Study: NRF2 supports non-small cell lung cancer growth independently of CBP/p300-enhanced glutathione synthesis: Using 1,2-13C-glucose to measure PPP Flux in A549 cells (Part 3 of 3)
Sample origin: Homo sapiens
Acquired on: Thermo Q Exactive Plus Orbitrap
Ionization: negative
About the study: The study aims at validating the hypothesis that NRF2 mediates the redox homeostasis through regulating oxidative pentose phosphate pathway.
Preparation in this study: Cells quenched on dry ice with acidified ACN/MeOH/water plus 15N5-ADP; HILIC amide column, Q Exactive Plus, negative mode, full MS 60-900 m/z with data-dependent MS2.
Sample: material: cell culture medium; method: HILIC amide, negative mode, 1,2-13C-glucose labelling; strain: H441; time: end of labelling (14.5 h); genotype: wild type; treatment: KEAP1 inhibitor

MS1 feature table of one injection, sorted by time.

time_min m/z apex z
5.01 365.063 1.2e5 -
5.01 100.003 1.1e5 -
5.01 278.042 8.1e4 -
5.01 306.251 8.1e4 -
5.01 511.090 2.2e5 -
5.01 176.842 9.6e4 -
5.01 346.260 8.7e4 -
5.02 169.876 2.1e5 -
5.02 99.924 2.0e5 -
5.02 196.909 1.5e5 -
5.02 116.968 1.2e5 -
5.02 155.063 9.0e4 -
5.02 505.088 7.7e4 -
5.03 125.899 2.0e5 -
5.03 169.876 2.1e5 -
5.03 209.934 1.8e5 -
5.03 217.011 1.7e5 -
5.03 378.563 1.3e5 -
5.03 249.101 8.8e4 -
5.03 134.864 7.4e4 -
5.04 161.913 1.4e5 -
5.04 392.051 8.4e4 -
5.04 389.063 8.0e4 -
5.05 384.061 1.1e5 -
5.05 193.035 8.4e4 -
5.05 91.030 7.5e4 -
5.05 94.979 1.2e6 -
5.05 125.899 2.3e5 -
5.05 283.046 1.4e5 -
5.06 248.962 1.0e5 -
5.06 336.898 9.0e4 -
5.06 116.933 4.8e5 -
5.06 116.886 1.2e5 -
5.06 154.939 9.9e4 -
5.06 211.931 8.3e4 -
5.06 364.889 8.0e4 -
5.07 125.899 2.2e5 -
5.07 518.752 7.9e4 -
5.07 226.874 7.8e4 -
5.07 266.078 7.4e4 -
5.08 305.010 7.8e4 -
5.10 169.876 1.9e5 -
5.10 383.317 3.9e5 2
5.10 116.968 1.3e5 -
5.10 371.393 1.1e5 -
5.11 310.848 8.0e4 -
5.11 143.990 7.9e4 -
5.11 94.979 1.2e6 -
5.11 355.978 2.4e5 -
5.12 114.935 1.0e6 -
5.12 125.899 2.4e5 -
5.12 99.924 1.8e5 -
5.13 283.788 8.3e4 -
5.13 61.019 1.6e5 -
5.13 292.891 2.2e5 -
5.13 116.886 1.2e5 -
5.13 200.022 1.2e5 -
5.13 310.648 1.0e5 -
5.13 137.026 1.0e5 -
5.13 248.844 8.5e4 -
5.13 339.327 8.3e4 -
5.14 252.924 8.7e4 -
5.14 255.087 7.7e4 -
5.14 384.061 7.7e4 -
5.14 371.393 7.6e4 -
5.14 233.924 1.9e5 -
5.14 267.233 7.6e4 -
5.15 217.011 1.5e5 -
5.15 139.937 8.0e4 -
5.15 185.081 7.3e4 -
5.16 286.912 3.5e5 -
5.16 383.066 3.2e5 2
5.16 511.425 2.2e5 -
5.16 155.008 8.4e4 -
5.16 95.951 7.2e5 -
5.16 392.908 9.9e4 -
5.16 113.023 7.3e4 -
5.17 135.944 1.1e6 -
5.17 389.063 1.0e5 -
5.17 116.887 9.7e4 -
5.17 154.940 7.9e4 -
5.17 216.992 7.4e4 -
5.17 99.924 1.9e5 -
5.18 125.899 2.7e5 -
5.18 155.063 9.6e4 -
5.18 94.979 1.2e6 -
5.18 132.922 4.1e5 -
5.18 388.812 1.5e5 -
5.18 249.099 7.7e4 -
5.19 116.923 1.1e5 -
5.19 310.902 3.3e5 -
5.19 256.961 2.9e5 -
5.19 288.909 1.6e5 -
5.21 169.876 2.0e5 -
5.21 116.923 9.8e4 -
5.22 147.011 3.5e5 -
5.22 125.899 2.4e5 -
5.22 95.951 6.8e5 -
5.22 362.399 1.1e5 -
5.23 116.933 4.8e5 -
5.23 91.030 7.4e4 -
5.24 383.818 9.0e4 -
5.24 420.902 8.9e4 -
5.24 105.988 8.2e4 -
5.24 120.021 3.4e5 -
5.25 134.046 4.3e5 -
5.25 94.979 1.2e6 -
5.25 311.169 1.9e5 -
5.26 123.901 6.9e5 -
5.26 137.939 4.6e5 -
5.26 279.997 8.6e4 -
5.26 116.933 4.4e5 -
5.26 306.251 9.8e4 -
5.27 125.899 2.6e5 -
5.27 61.989 1.7e5 -
5.27 339.327 7.2e4 -
5.27 120.021 2.4e5 -
5.27 511.758 1.5e5 -
5.27 362.733 1.1e5 -
5.29 125.899 2.6e5 -
5.29 249.100 7.8e4 -
5.30 116.933 4.6e5 -
5.30 342.925 7.5e4 -
5.30 388.812 1.4e5 -
5.30 567.100 7.3e4 -
5.31 129.055 3.9e5 -
5.31 315.928 1.8e5 -
5.31 116.923 1.0e5 -
5.31 295.920 1.4e5 -
5.32 123.901 7.0e5 -
5.33 116.968 1.1e5 -
5.33 120.021 2.6e5 -
5.33 388.561 2.2e5 -
5.34 99.924 1.8e5 -
5.34 105.018 7.5e4 -
5.34 110.023 7.4e4 -
5.34 100.932 7.8e4 -
5.35 135.944 1.2e6 -
5.35 383.567 1.7e5 -
5.35 365.064 1.2e5 -
5.35 154.940 9.0e4 -
5.35 187.097 7.3e4 -
5.35 169.876 1.8e5 -
5.36 288.040 1.8e5 -
5.36 220.970 1.6e5 -
5.36 116.923 1.1e5 -
5.36 303.013 1.5e5 -
5.36 155.063 9.6e4 -
5.36 352.928 7.4e4 -
5.36 85.998 1.1e5 -
5.37 120.021 2.2e5 -
5.37 341.102 7.9e4 -
5.37 137.985 7.2e4 -
5.37 169.876 1.7e5 -
5.37 116.923 9.2e4 -
5.38 125.899 2.2e5 -
5.38 306.452 1.3e5 -
5.38 339.327 7.8e4 -
5.38 224.877 1.9e5 -
5.39 116.933 5.0e5 -
5.39 120.020 2.1e5 -
5.39 250.981 2.8e5 -
5.39 115.039 5.4e5 -
5.39 116.923 1.0e5 -
5.39 216.992 8.3e4 -
5.40 217.011 1.6e5 -
5.40 155.007 1.3e5 -
5.40 116.886 1.1e5 -
5.40 154.938 9.8e4 -
5.40 283.046 9.3e4 -
5.40 248.846 8.2e4 -
5.41 169.876 2.0e5 -
5.42 94.979 1.2e6 -
5.42 391.908 2.5e5 -
5.42 76.969 1.5e5 -
5.43 120.021 1.6e5 -
5.43 222.967 1.1e5 -
5.43 248.962 9.1e4 -
5.43 61.019 1.7e5 -
5.44 278.000 9.7e5 -
5.44 123.901 7.4e5 -
5.44 116.933 4.9e5 -
5.44 174.992 1.9e5 -
5.44 217.011 1.4e5 -
5.46 282.545 1.9e5 -
5.46 169.876 1.7e5 -
5.46 362.733 1.0e5 -
5.47 154.994 1.5e5 -
5.47 116.923 1.0e5 -
5.47 228.370 7.4e4 -
5.47 125.899 3.0e5 -
5.47 137.026 1.1e5 -
5.47 324.914 7.8e4 -
5.47 373.897 7.3e4 -
5.48 354.086 1.1e5 -
5.48 143.990 8.2e4 -
5.48 217.011 1.4e5 -
5.48 155.063 1.0e5 -
5.48 116.968 9.7e4 -
5.48 211.170 8.9e4 -
5.50 169.876 2.0e5 -
5.50 116.923 8.2e4 -
5.50 169.086 7.3e4 -
5.50 125.899 2.7e5 -
5.50 237.957 7.5e4 -
5.51 120.021 1.6e5 -
5.51 511.759 9.8e4 -
5.52 95.951 5.5e5 -
5.53 169.122 8.0e4 -
5.54 217.011 1.4e5 -
5.54 60.001 1.6e5 -
5.54 120.021 1.4e5 -
5.55 94.979 1.2e6 -
5.55 120.021 1.6e5 -
5.57 371.058 7.5e4 -
5.57 279.000 1.2e5 -
5.58 60.019 2.2e5 -
5.58 60.031 1.5e5 -
5.58 116.968 9.6e4 -
5.58 123.901 7.6e5 -
5.58 116.923 8.7e4 -
5.58 216.992 8.1e4 -
5.59 154.939 8.7e4 -
5.60 116.933 4.8e5 -
5.60 217.011 1.4e5 -
5.60 325.967 7.9e4 -
5.60 120.020 1.0e5 -
5.60 137.026 9.1e4 -
5.60 389.063 7.8e4 -
5.60 94.979 1.1e6 -
5.60 136.990 5.3e5 -
5.61 298.060 8.6e4 -
5.61 169.876 2.1e5 -
5.61 135.970 2.0e5 -
5.61 155.063 9.5e4 -
5.61 197.997 7.6e4 -
5.61 392.908 7.4e4 -
5.62 217.011 1.7e5 -
5.62 120.021 1.4e5 -
5.62 306.251 7.5e4 -
5.62 135.944 9.9e5 -
5.63 226.876 8.7e4 -
5.63 116.923 8.5e4 -
5.63 116.933 4.7e5 -
5.64 217.011 1.3e5 -
5.65 65.013 1.1e6 -
5.65 125.899 2.6e5 -
5.66 91.030 7.8e4 -
5.67 135.944 9.6e5 -
5.67 288.291 7.6e4 -
5.68 116.886 8.7e4 -
5.68 217.011 1.4e5 -
5.68 154.938 1.0e5 -
5.69 94.979 1.1e6 1
5.70 250.361 7.5e4 -
5.71 134.046 3.9e5 -
5.71 283.046 7.9e4 -
5.72 116.933 4.8e5 -
5.73 155.008 1.0e5 -
5.73 94.979 1.1e6 -
5.74 355.081 8.1e4 -
5.74 154.940 7.8e4 -
5.75 61.019 1.7e5 -
5.75 125.899 2.7e5 -
5.75 62.003 2.5e5 -
5.75 456.995 1.1e5 -
5.75 116.968 7.8e4 -
5.76 169.876 1.9e5 -
5.76 60.031 1.6e5 -
5.76 328.070 1.3e5 -
5.76 327.086 1.3e5 -
5.76 155.063 1.0e5 -
5.76 331.032 7.4e4 -
5.77 217.011 1.6e5 -
5.78 94.979 1.1e6 1
5.78 137.026 7.6e4 -
5.78 125.899 2.7e5 -
5.79 154.938 9.9e4 -
5.79 94.979 1.2e6 1
5.79 125.899 2.9e5 -
5.79 169.876 1.7e5 -
5.79 197.154 7.2e4 -
5.82 369.097 1.4e5 -
5.82 228.004 7.6e4 -
5.82 155.063 9.4e4 -
5.84 76.969 1.2e5 -
5.84 169.876 1.6e5 -
5.85 137.026 9.0e4 -
5.86 155.007 9.4e4 -
5.86 399.126 7.4e4 -
5.87 335.080 8.6e4 -
5.88 125.899 2.9e5 -
5.89 169.876 1.8e5 -
5.89 127.896 1.5e5 -
5.89 155.063 8.6e4 -
5.90 186.076 1.5e5 -
5.90 173.103 2.3e5 -
5.91 94.979 1.2e6 1
5.91 425.123 3.0e5 -
5.91 226.985 8.0e4 -
5.91 137.026 7.5e4 -
5.91 147.011 4.5e5 -
5.93 123.901 9.4e5 -
5.93 224.989 4.3e5 -
5.93 217.011 1.3e5 -
5.93 242.103 7.8e4 -
5.93 398.123 4.3e5 -
5.93 327.003 1.1e5 -
5.93 496.160 9.3e4 -
5.93 184.993 8.5e4 -
5.94 159.938 1.3e5 -
5.94 268.130 9.3e4 -
5.94 293.176 1.4e5 -
5.94 469.160 1.4e5 -
5.94 155.063 9.2e4 -
5.95 155.007 1.0e5 -
5.96 125.899 2.7e5 -
5.96 137.026 7.9e4 -
5.97 169.876 1.5e5 -
5.97 217.011 1.2e5 -
5.98 125.899 2.9e5 -
5.99 125.899 2.9e5 -
6.00 65.013 1.0e6 1
6.00 154.940 7.5e4 -
6.01 155.062 1.0e5 -
6.02 135.944 7.7e5 -
6.02 169.876 1.6e5 -
6.02 217.011 1.6e5 -
6.03 94.979 1.2e6 -
6.04 123.901 7.2e5 -
6.04 116.933 4.9e5 -
6.04 60.014 1.1e5 -
6.05 125.899 2.4e5 -
6.05 60.001 1.6e5 -
6.05 383.567 9.7e4 -
6.05 383.317 1.5e5 -
6.05 137.026 9.3e4 -
6.06 282.795 7.3e4 -
6.07 365.054 2.8e5 -
6.07 217.011 1.6e5 -
6.07 279.000 1.1e5 -
6.07 155.008 1.1e5 -
6.08 60.031 1.6e5 -
6.08 76.969 1.2e5 -
6.08 282.545 1.2e5 -
6.09 116.933 4.7e5 -
6.09 60.019 2.3e5 -
6.09 125.899 2.3e5 -
6.09 116.923 9.3e4 -
6.10 60.019 2.4e5 -
6.10 112.954 3.4e5 -
6.10 132.867 1.0e5 -
6.11 377.062 3.2e5 -
6.11 60.018 1.0e5 -
6.11 154.940 7.4e4 -
6.12 243.368 1.1e5 -
6.13 125.899 2.3e5 -
6.13 329.030 1.7e5 -
6.13 155.063 1.0e5 -
6.13 116.968 9.9e4 -
6.13 383.568 9.4e4 -
6.13 210.900 8.1e4 -
6.14 125.899 2.2e5 -
6.14 91.030 7.6e4 -
6.14 226.875 7.6e4 -
6.15 282.795 8.7e4 -
6.15 511.090 1.0e5 -
6.15 137.026 9.9e4 -
6.15 116.886 9.6e4 -
6.15 99.924 1.4e5 -
6.15 154.938 1.1e5 -
6.15 116.923 8.8e4 -
6.15 216.992 8.3e4 -
6.16 120.021 1.2e5 -
6.17 134.046 4.1e5 -
6.17 116.933 4.7e5 -
6.18 123.901 6.7e5 -
6.18 60.019 2.2e5 -
6.18 243.033 2.1e5 -
6.18 61.019 1.4e5 -
6.18 388.562 1.0e5 -
6.18 483.838 7.7e4 -
6.18 164.512 7.3e4 -
6.18 383.066 1.6e5 -
6.18 217.107 7.4e4 -
6.18 125.899 2.0e5 -
6.18 511.425 9.7e4 -
6.18 248.987 7.4e4 -
6.19 60.031 1.5e5 -
6.19 155.064 9.2e4 -
6.19 116.968 8.9e4 -
6.20 377.396 2.5e5 -
6.20 125.899 2.5e5 -
6.21 116.923 8.1e4 -
6.21 60.001 1.3e5 -
6.23 60.001 1.0e5 -
6.23 60.019 2.1e5 -
6.23 365.555 1.3e5 -
6.23 116.968 1.0e5 -
6.23 155.063 9.9e4 -
